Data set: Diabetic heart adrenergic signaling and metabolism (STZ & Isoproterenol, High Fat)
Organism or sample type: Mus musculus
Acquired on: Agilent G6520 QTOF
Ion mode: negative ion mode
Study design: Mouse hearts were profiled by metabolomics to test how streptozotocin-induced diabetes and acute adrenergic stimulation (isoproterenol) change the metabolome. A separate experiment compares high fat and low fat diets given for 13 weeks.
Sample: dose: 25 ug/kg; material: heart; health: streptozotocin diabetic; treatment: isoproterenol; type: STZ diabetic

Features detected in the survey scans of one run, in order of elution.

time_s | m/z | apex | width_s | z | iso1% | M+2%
640 | 257.058 | 1.1e3 | 29 | - | - | -
640 | 306.990 | 9.9e2 | 11 | - | - | -
641 | 150.990 | 3.7e3 | 17 | - | - | -
641 | 244.989 | 2.2e3 | 14 | - | - | -
642 | 168.955 | 2.2e3 | 16 | - | - | -
642 | 206.984 | 1.5e3 | 13 | - | - | -
642 | 397.055 | 1.4e3 | 8 | - | - | -
642 | 166.941 | 1.2e3 | 16 | - | - | -
642 | 170.952 | 9.4e2 | 12 | - | - | -
643 | 87.003 | 4.6e3 | 15 | - | - | -
643 | 208.948 | 1.8e3 | 16 | - | - | -
643 | 130.043 | 1.7e3 | 9 | - | - | -
643 | 160.035 | 9.0e2 | 6 | - | - | -
643 | 169.000 | 8.7e2 | 8 | - | - | -
644 | 144.959 | 1.1e3 | 18 | - | - | -
644 | 874.494 | 1.1e3 | 20 | - | - | -
645 | 405.078 | 8.4e2 | 7 | - | - | -
646 | 237.023 | 1.1e3 | 6 | - | - | -
646 | 164.030 | 8.3e2 | 9 | - | - | -
647 | 1024.007 | 4.2e3 | 8 | 1 | 27 | 12
647 | 185.032 | 3.0e3 | 8 | - | - | -
647 | 81.027 | 1.7e3 | 8 | - | - | -
647 | 229.058 | 1.1e3 | 5 | - | - | -
647 | 57.031 | 1.1e3 | 7 | - | - | -
647 | 936.601 | 1.0e3 | 11 | 1 | 65 | -
647 | 200.178 | 8.3e2 | 6 | - | - | -
648 | 125.012 | 2.5e3 | 11 | - | - | -
648 | 137.027 | 1.2e3 | 10 | - | - | -
648 | 135.035 | 1.2e3 | 9 | - | - | -
649 | 383.098 | 3.4e3 | 18 | - | - | -
649 | 279.054 | 2.5e3 | 10 | - | - | -
650 | 286.048 | 2.6e3 | 6 | - | - | -
650 | 134.038 | 1.2e3 | 24 | - | - | -
650 | 248.959 | 1.1e3 | 56 | - | - | -
650 | 364.794 | 8.9e2 | 11 | - | - | -
651 | 217.039 | 1.6e3 | 8 | - | - | -
652 | 174.007 | 4.8e3 | 8 | - | - | -
652 | 99.001 | 1.7e3 | 7 | - | - | -
652 | 302.042 | 1.4e3 | 7 | - | - | -
652 | 204.958 | 1.0e3 | 30 | - | - | -
653 | 878.556 | 1.7e3 | 10 | 1 | 53 | -
653 | 258.066 | 1.6e3 | 13 | - | - | -
653 | 256.223 | 1.5e3 | 158 | - | - | -
653 | 441.108 | 1.1e3 | 15 | - | - | -
653 | 302.116 | 9.3e2 | 6 | - | - | -
653 | 384.099 | 8.8e2 | 19 | - | - | -
654 | 126.008 | 1.8e3 | 10 | - | - | -
655 | 167.033 | 1.3e3 | 22 | - | - | -
655 | 416.119 | 1.0e3 | 6 | - | - | -
655 | 405.134 | 9.9e2 | 15 | - | - | -
655 | 419.083 | 9.2e2 | 10 | - | - | -
656 | 74.020 | 9.9e2 | 11 | - | - | -
657 | 160.052 | 2.9e3 | 10 | - | - | -
657 | 420.086 | 1.7e3 | 7 | - | - | -
657 | 164.968 | 1.0e3 | 49 | - | - | -
657 | 832.544 | 9.7e2 | 33 | 1 | 58 | -
658 | 144.021 | 1.4e3 | 9 | - | - | -
658 | 355.987 | 1.3e3 | 12 | - | - | -
658 | 330.114 | 9.5e2 | 12 | - | - | -
659 | 262.054 | 3.2e3 | 10 | - | - | -
659 | 459.178 | 2.5e3 | 8 | 1 | 34 | -
659 | 216.076 | 2.0e3 | 11 | - | - | -
659 | 300.025 | 2.0e3 | 10 | - | - | -
659 | 336.001 | 1.8e3 | 12 | - | - | -
659 | 320.010 | 1.8e3 | 10 | - | - | -
659 | 632.228 | 1.1e3 | 13 | 1 | 59 | 39
659 | 1051.663 | 9.7e2 | 12 | 1 | 81 | -
659 | 365.084 | 9.6e2 | 7 | - | - | -
659 | 297.058 | 9.0e2 | 17 | - | - | -
659 | 303.059 | 8.8e2 | 10 | - | - | -
659 | 785.442 | 8.7e2 | 6 | - | - | -
659 | 829.464 | 8.6e2 | 32 | - | - | -
660 | 256.064 | 4.5e3 | 11 | 1 | 16 | -
660 | 298.029 | 4.4e3 | 10 | - | - | -
660 | 225.080 | 3.7e3 | 11 | - | - | -
660 | 315.110 | 2.8e3 | 12 | - | - | -
660 | 334.006 | 2.4e3 | 11 | - | - | -
660 | 451.159 | 1.8e3 | 13 | - | - | -
660 | 864.543 | 1.6e3 | 62 | - | - | -
660 | 609.118 | 1.4e3 | 9 | 1 | 34 | -
660 | 517.135 | 1.0e3 | 8 | - | - | -
661 | 239.102 | 3.2e3 | 17 | - | - | -
661 | 304.052 | 2.9e3 | 12 | 1 | 21 | -
661 | 679.249 | 2.0e3 | 10 | 1 | 41 | -
661 | 558.341 | 1.7e3 | 14 | 1 | 39 | -
661 | 400.037 | 1.6e3 | 13 | - | - | -
661 | 172.070 | 1.5e3 | 6 | - | - | -
661 | 73.024 | 1.1e3 | 13 | - | - | -
661 | 784.460 | 9.8e2 | 51 | - | - | -
661 | 678.253 | 9.3e2 | 11 | - | - | -
661 | 547.160 | 9.3e2 | 9 | - | - | -
662 | 138.008 | 1.4e3 | 12 | - | - | -
662 | 357.984 | 9.9e2 | 10 | - | - | -
663 | 373.110 | 1.5e3 | 14 | 1 | 27 | -
663 | 180.995 | 9.7e2 | 24 | - | - | -
664 | 116.027 | 1.4e3 | 18 | - | - | -
664 | 331.082 | 1.3e3 | 11 | - | - | -
664 | 536.187 | 1.0e3 | 9 | - | - | -
665 | 367.052 | 1.6e3 | 10 | - | - | -
666 | 895.561 | 3.4e3 | 82 | - | - | -
